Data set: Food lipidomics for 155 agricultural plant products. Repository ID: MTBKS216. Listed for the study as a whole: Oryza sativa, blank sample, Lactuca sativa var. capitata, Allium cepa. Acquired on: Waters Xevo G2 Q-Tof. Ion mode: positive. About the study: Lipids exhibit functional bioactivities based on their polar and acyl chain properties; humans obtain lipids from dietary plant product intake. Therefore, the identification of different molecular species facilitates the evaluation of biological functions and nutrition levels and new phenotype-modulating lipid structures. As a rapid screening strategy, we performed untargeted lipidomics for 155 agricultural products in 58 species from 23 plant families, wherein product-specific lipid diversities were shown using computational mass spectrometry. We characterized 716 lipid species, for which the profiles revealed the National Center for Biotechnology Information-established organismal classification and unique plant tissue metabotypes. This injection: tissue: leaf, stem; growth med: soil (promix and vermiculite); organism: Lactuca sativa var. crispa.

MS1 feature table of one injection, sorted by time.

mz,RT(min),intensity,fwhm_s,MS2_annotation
798.608,4.49,4.3e4,9,
906.509,4.49,1.1e4,9,
619.529,4.49,4.9e3,10,
839.635,4.49,2.5e3,13,
905.513,4.49,2.5e3,21,
988.691,4.49,2.4e3,13,
568.424,4.49,2.1e3,22,
760.582,4.52,1.1e5,14,PC 34:1; C42H82NO8P [M+H]+
632.523,4.56,8.7e4,12,DG 36:5; C39H66O5 [M+NH4]+
615.497,4.56,9.9e3,7,
967.544,4.59,6.4e3,8,
783.569,4.59,4.6e3,16,
963.579,4.59,4.6e3,11,
744.552,4.62,2.0e4,7,
445.365,4.62,4.9e3,10,
597.483,4.62,2.9e3,7,
896.677,4.62,2.1e3,11,
824.618,4.62,2.0e3,7,
786.598,4.64,2.4e5,11,C44H85NO8P+
780.552,4.64,5.1e3,29,
770.572,4.67,3.3e3,9,
775.612,4.67,3.0e3,9,
808.584,4.67,2.3e3,6,
844.656,4.67,2.0e3,9,
327.215,4.67,1.8e3,4,
812.615,4.69,1.3e4,22,PC 38:3; C46H86NO8P [M+H]+
814.627,4.69,7.2e3,13,
295.190,4.69,3.0e3,6,
622.540,4.69,2.5e3,7,
907.520,4.74,4.5e4,7,
885.555,4.74,2.6e3,7,
613.478,4.77,2.6e3,7,
608.524,4.80,6.4e4,7,
816.655,4.80,5.4e4,9,
800.621,4.80,1.0e4,7,
591.498,4.80,7.7e3,9,
770.559,4.80,3.6e3,16,
573.493,4.80,2.7e3,14,
313.273,4.80,2.3e3,10,
335.258,4.80,2.2e3,9,
650.569,4.80,2.1e3,7,
634.540,4.83,8.5e4,9,
429.372,4.83,9.7e3,10,
617.513,4.83,7.9e3,8,
337.273,4.83,3.1e3,11,
676.579,4.83,1.9e3,8,
445.367,4.86,6.6e3,9,
838.635,4.86,2.6e3,13,
990.708,4.86,2.1e3,7,
574.490,4.86,2.0e3,7,
599.505,4.89,6.0e3,8,
295.192,4.89,2.7e3,10,
894.532,4.91,3.2e3,6,
423.420,4.91,2.1e3,5,
891.525,4.93,1.9e4,6,
903.565,4.93,2.1e3,6,
816.572,4.93,2.0e3,22,
869.558,4.93,1.9e3,6,
896.670,4.95,2.1e3,8,
788.614,4.97,1.7e4,13,PC 36:1; C44H86NO8P [M+H]+
533.458,4.99,2.8e3,4,
908.521,4.99,2.5e3,3,
830.670,5.04,8.9e3,6,
909.535,5.04,8.2e3,8,
551.424,5.04,3.0e3,9,
1016.729,5.04,2.1e3,4,
610.539,5.07,2.4e5,6,C37H72NO5+
663.452,5.07,3.9e4,7,
313.273,5.07,2.4e4,6,
337.273,5.07,1.6e4,6,
680.480,5.07,1.1e4,6,
593.513,5.07,1.1e4,5,
772.582,5.07,7.9e3,6,
615.495,5.07,7.8e3,8,
651.565,5.07,4.7e3,6,
891.530,5.07,3.6e3,6,
652.585,5.07,2.7e3,6,
263.237,5.07,2.7e3,6,
908.531,5.07,2.5e3,5,
631.470,5.07,2.2e3,8,
925.528,5.10,3.0e3,10,
798.603,5.10,2.9e3,9,
638.572,5.10,2.2e3,10,
575.502,5.12,2.8e4,9,
814.631,5.12,1.4e4,9,PC 38:2; C46H88NO8P [M+H]+
409.382,5.12,6.3e3,9,
844.605,5.12,3.2e3,12,
535.470,5.12,2.1e3,11,
885.549,5.15,5.1e4,7,
636.554,5.15,1.4e4,8,C39H74NO5+
553.438,5.15,6.3e3,7,
654.602,5.19,2.1e4,8,
1547.140,5.19,8.4e3,4,
1549.137,5.19,6.5e3,5,
893.541,5.23,7.0e5,10,
1340.310,5.23,1.9e3,7,
892.534,5.26,9.9e4,8,
570.441,5.28,7.4e3,14,
937.533,5.28,4.6e3,8,
891.527,5.28,4.3e3,8,
844.685,5.30,4.8e4,6,C48H93NO10 [M+H]+
907.521,5.30,5.5e3,9,
682.632,5.30,4.5e3,6,
824.618,5.30,2.5e3,6,
552.431,5.32,3.4e4,14,
1018.741,5.32,1.1e4,7,
814.633,5.32,6.1e3,16,PC 38:2; C46H88NO8P [M+H]+
798.604,5.32,4.5e3,8,
1044.754,5.32,4.3e3,7,
788.613,5.32,3.8e3,9,
812.615,5.32,1.9e3,9,
852.669,5.35,1.1e4,8,
758.566,5.35,5.2e3,44,PC 34:2; C42H80NO8P [M+H]+
786.604,5.35,3.0e3,21,
951.590,5.35,2.0e3,15,
780.551,5.35,1.9e3,17,
953.565,5.39,1.2e4,5,
661.575,5.39,8.9e3,7,
612.558,5.39,8.5e3,7,
429.371,5.39,6.1e3,10,
645.582,5.39,3.3e3,10,
844.610,5.39,3.0e3,23,
657.622,5.39,2.5e3,7,
535.428,5.43,2.5e4,10,
639.609,5.43,5.3e3,6,
749.621,5.46,1.4e4,6,
784.659,5.46,9.6e3,8,
668.617,5.46,8.3e3,6,
545.506,5.46,3.5e3,5,
766.652,5.46,2.4e3,6,
561.487,5.48,7.4e3,7,
578.513,5.48,3.1e3,7,
664.621,5.48,1.8e3,16,
841.669,5.51,9.0e3,6,
858.701,5.51,8.3e3,7,
1044.759,5.51,5.9e3,10,
845.610,5.51,1.7e3,33,
893.540,5.55,1.1e5,8,
800.614,5.55,3.2e4,8,PE 40:2; C45H86NO8P [M+H]+
852.671,5.55,2.5e4,8,
826.629,5.55,2.1e4,8,PE 42:3; C47H88NO8P [M+H]+
638.571,5.55,2.0e4,7,
892.532,5.58,8.9e3,8,
866.670,5.58,6.7e3,23,
867.671,5.58,6.5e3,13,
640.618,5.62,6.8e3,11,
551.421,5.62,2.9e3,26,
666.634,5.62,2.6e3,9,
690.508,5.62,1.7e3,21,
1575.150,5.65,2.4e3,13,
854.678,5.67,9.3e4,9,C53H92NO7+
708.644,5.67,4.7e3,6,
652.619,5.67,4.5e3,8,
682.628,5.70,1.8e5,8,C42H83NO5 [M+H]+
770.635,5.70,3.4e3,21,
978.743,5.70,3.0e3,11,
816.647,5.72,9.5e3,17,
880.691,5.72,2.8e3,11,
872.711,5.75,3.0e4,8,C50H97NO10 [M+H]+
826.624,5.75,1.2e4,8,C47H88NO8P [M+H]+
869.678,5.75,9.2e3,12,
710.665,5.75,3.2e3,8,
782.565,5.75,2.2e3,40,
1046.763,5.79,3.2e4,8,C57H108NO15+
869.553,5.79,6.0e3,10,
814.629,5.79,6.0e3,10,
888.562,5.79,2.9e3,8,
1051.722,5.79,2.9e3,8,
1053.761,5.79,2.3e3,14,
786.591,5.79,2.2e3,17,
780.550,5.79,2.1e3,14,
712.495,5.79,1.7e3,24,
627.569,5.83,9.5e3,13,
1054.778,5.83,3.8e3,7,
896.676,5.83,3.7e3,17,
904.565,5.83,2.6e3,9,
378.327,5.83,2.0e3,10,
684.646,5.86,4.0e4,6,
654.638,5.86,3.6e3,12,
448.838,5.86,2.9e3,10,
868.679,5.90,2.2e4,25,PC 42:3; C50H94NO8P [M+H]+
519.294,5.90,2.6e3,8,
666.636,5.93,6.3e4,7,
661.573,5.93,2.6e3,7,
692.647,5.93,1.9e3,6,
856.697,5.95,1.4e5,8,*OCC1OC(OC2CCC3(C)C(=CCC4C3CCC3(C)C(C(C)CCC(CC)C(C)C)CCC43)C2)C(O)C(O)C1O with * = one 18:2 acyl chain; C53H90O7 [M+NH4]+
696.647,5.95,1.4e4,13,
1046.783,5.95,9.1e3,8,
798.636,5.95,6.7e3,8,
397.380,5.95,5.7e3,10,
818.681,6.00,1.9e4,9,
589.516,6.00,1.1e4,7,
854.662,6.00,1.9e3,7,
489.465,6.00,1.8e3,7,
828.644,6.03,6.1e4,7,PE 42:2; C47H90NO8P [M+H]+
830.679,6.03,4.6e4,9,
882.713,6.03,8.5e3,10,
395.365,6.03,3.4e3,7,
855.673,6.03,1.8e3,7,
871.570,6.10,9.7e5,10,
1054.785,6.10,2.5e3,11,
870.576,6.10,2.2e3,14,
844.691,6.13,1.4e4,20,
871.459,6.13,7.5e3,13,
669.656,6.13,6.0e3,10,
872.722,6.13,2.2e3,8,
1022.783,6.16,7.1e3,8,
568.425,6.16,4.0e3,11,
591.532,6.16,3.1e3,8,
748.605,6.16,2.0e3,15,
832.697,6.19,8.8e4,8,Sitoindoside I; C51H90O7 [M+NH4]+
710.661,6.19,4.2e4,6,
397.381,6.19,1.1e4,11,
569.433,6.19,7.3e3,9,
782.640,6.19,5.9e3,8,
401.289,6.19,5.1e3,8,
1048.798,6.23,1.9e4,13,
900.748,6.23,3.3e3,6,
507.475,6.23,1.8e3,29,
870.691,6.26,2.7e4,18,
858.715,6.29,2.0e4,9,
842.660,6.29,5.7e3,5,
1074.811,6.29,3.2e3,9,
690.504,6.29,2.4e3,33,
714.502,6.31,2.1e3,63,
1030.793,6.33,3.5e3,5,
842.668,6.34,3.3e3,4,
620.596,6.36,1.0e4,6,
603.568,6.36,9.5e3,6,
893.545,6.36,3.7e3,9,
884.725,6.36,3.5e3,10,
585.561,6.36,2.7e3,6,
907.512,6.36,1.7e3,11,
712.677,6.38,4.5e3,6,
648.607,6.38,1.9e3,5,
618.580,6.40,2.3e3,7,
1024.800,6.42,3.0e4,6,C59H110NO12+
694.667,6.42,7.0e3,6,
1029.760,6.42,1.7e3,8,
553.438,6.44,3.3e4,17,
581.469,6.45,1.7e3,7,
552.431,6.47,1.1e4,16,
893.536,6.47,3.6e3,6,
1050.819,6.49,5.2e3,6,
846.714,6.49,2.2e3,13,
858.715,6.51,3.8e3,5,
829.704,6.53,9.7e3,5,
856.677,6.53,2.5e3,8,
782.626,6.53,2.3e3,9,
694.632,6.55,2.6e3,6,
609.578,6.57,3.3e3,4,
884.707,6.57,2.4e3,18,
517.499,6.59,5.3e3,4,
696.682,6.60,3.0e3,6,
782.643,6.61,2.2e3,7,
782.560,6.61,1.9e3,6,
696.690,6.61,1.8e3,7,
1462.971,6.63,2.3e3,14,
860.728,6.64,1.2e4,5,
872.710,6.64,5.1e3,21,
605.584,6.66,1.3e4,6,
714.501,6.66,2.0e3,25,
622.610,6.67,1.1e4,6,
587.573,6.67,4.5e3,5,
738.691,6.67,2.2e3,6,
627.568,6.69,4.8e3,6,
552.532,6.69,2.8e3,14,
1026.805,6.70,1.9e3,3,
620.594,6.70,4.6e3,4,
1463.973,6.70,2.0e3,8,
886.747,6.71,1.8e3,7,
535.506,6.72,9.7e3,19,
898.724,6.78,2.0e3,17,
1463.971,6.78,1.7e3,7,
535.428,6.79,3.2e3,5,
749.623,6.79,1.7e3,2,
1052.831,6.81,5.3e3,5,
535.423,6.81,3.0e3,6,
758.567,6.82,1.9e3,6,
864.630,6.89,2.2e4,5,
574.553,6.89,1.4e4,5,
296.258,6.89,1.3e4,5,
557.526,6.89,6.2e3,5,
830.725,6.89,1.8e3,5,
829.704,6.91,3.4e3,6,
1464.989,6.91,2.5e3,16,
901.537,6.91,1.8e3,5,
581.585,6.93,5.8e3,5,
563.573,6.93,3.2e3,5,
627.570,6.96,1.3e4,6,
1465.997,7.00,1.8e3,24,
580.462,7.01,1.9e3,6,
722.663,7.02,4.3e3,7,
766.648,7.04,1.3e4,5,
855.515,7.04,4.6e3,5,
749.619,7.04,2.5e3,7,
535.429,7.05,9.2e3,9,
637.612,7.05,4.5e3,6,
654.635,7.06,2.8e3,7,
941.645,7.06,1.8e3,4,
714.499,7.08,2.2e3,5,
872.574,7.09,3.5e3,19,
535.543,7.09,2.8e3,5,
690.509,7.09,1.8e3,23,
888.757,7.09,1.8e3,8,
1467.024,7.09,1.7e3,5,
812.656,7.10,4.6e4,5,
853.685,7.10,7.4e3,6,
795.631,7.10,7.2e3,5,
197.080,7.10,4.7e3,6,
901.529,7.10,2.5e3,6,
611.599,7.10,1.7e3,5,
903.528,7.11,2.8e3,7,
576.572,7.11,2.7e3,4,
768.667,7.15,2.2e4,5,
857.535,7.15,5.8e3,9,
751.633,7.15,5.1e3,6,
545.529,7.15,3.8e3,8,
890.725,7.17,1.3e5,5,
932.763,7.17,9.6e3,5,
931.753,7.17,8.6e3,5,
750.633,7.17,4.7e3,6,
627.573,7.17,3.8e3,7,
629.589,7.17,3.0e3,7,
564.548,7.17,3.0e3,6,
1006.807,7.18,2.3e3,7,
895.683,7.19,2.6e3,7,
298.274,7.22,4.7e3,4,
559.546,7.22,2.7e3,4,
852.709,7.22,2.2e3,3,
576.572,7.23,4.5e3,5,
594.481,7.23,4.2e3,11,
535.430,7.24,9.5e3,8,
580.567,7.25,2.7e3,16,
872.585,7.26,2.6e3,6,
563.540,7.27,1.1e4,16,
840.712,7.27,2.0e3,4,
866.725,7.33,1.1e4,6,C55H92O6 [M+NH4]+
609.616,7.39,2.1e3,6,
872.582,7.39,1.9e3,10,
892.738,7.43,2.4e5,6,TG 54:8; C57H94O6 [M+NH4]+
933.765,7.43,1.7e4,6,C59H101N2O6+
920.770,7.43,3.3e3,6,
897.694,7.43,2.8e3,6,
962.773,7.43,2.0e3,7,
578.585,7.43,1.8e3,6,
627.573,7.45,3.1e3,6,
1008.825,7.45,2.6e3,8,
756.707,7.45,2.3e3,8,
854.722,7.49,6.9e3,6,
928.794,7.49,5.2e3,13,
665.643,7.49,2.1e3,5,
714.508,7.50,2.0e3,34,
829.708,7.52,5.0e3,6,
704.638,7.52,2.1e3,3,
682.672,7.52,1.8e3,8,
942.815,7.53,3.9e3,6,
842.722,7.54,4.8e3,6,
918.765,7.54,1.7e3,4,
916.797,7.55,8.1e3,6,
576.569,7.56,2.8e3,4,
639.629,7.56,1.8e3,8,
690.508,7.58,2.1e3,55,
537.442,7.61,6.7e4,8,
536.436,7.61,6.4e4,16,
535.430,7.61,1.6e4,7,
581.434,7.61,1.3e4,7,
553.439,7.61,7.4e3,7,
1181.790,7.61,2.3e3,7,
551.427,7.61,1.8e3,6,
654.623,7.64,2.6e3,8,
868.738,7.66,6.9e4,6,TG 52:6; C55H94O6 [M+NH4]+
910.774,7.66,5.5e3,9,
909.765,7.66,5.5e3,8,
894.754,7.68,2.2e5,7,
936.792,7.68,1.5e4,6,
938.798,7.68,2.4e3,9,
935.782,7.71,1.4e4,7,
899.719,7.71,3.3e3,8,
964.805,7.71,2.3e3,7,
922.784,7.71,2.0e3,10,
856.740,7.76,7.2e3,5,
920.772,7.80,4.3e3,8,
995.869,7.80,2.5e3,10,
844.738,7.82,5.2e3,8,
766.522,7.82,2.4e3,8,
766.650,7.86,3.3e5,7,
749.625,7.86,9.2e3,6,
807.681,7.86,2.5e3,6,
794.682,7.86,2.1e3,7,
855.525,7.88,1.4e4,8,
942.814,7.88,2.7e3,8,
870.757,7.94,1.3e5,6,C55H100NO6+
912.794,7.94,9.7e3,6,
911.785,7.94,9.3e3,6,
875.709,7.94,2.7e3,6,
956.831,7.94,2.2e3,14,
896.773,7.97,1.3e5,7,TG 54:6; C57H98O6 [M+NH4]+
938.808,7.97,7.8e3,7,
937.800,7.97,7.7e3,7,
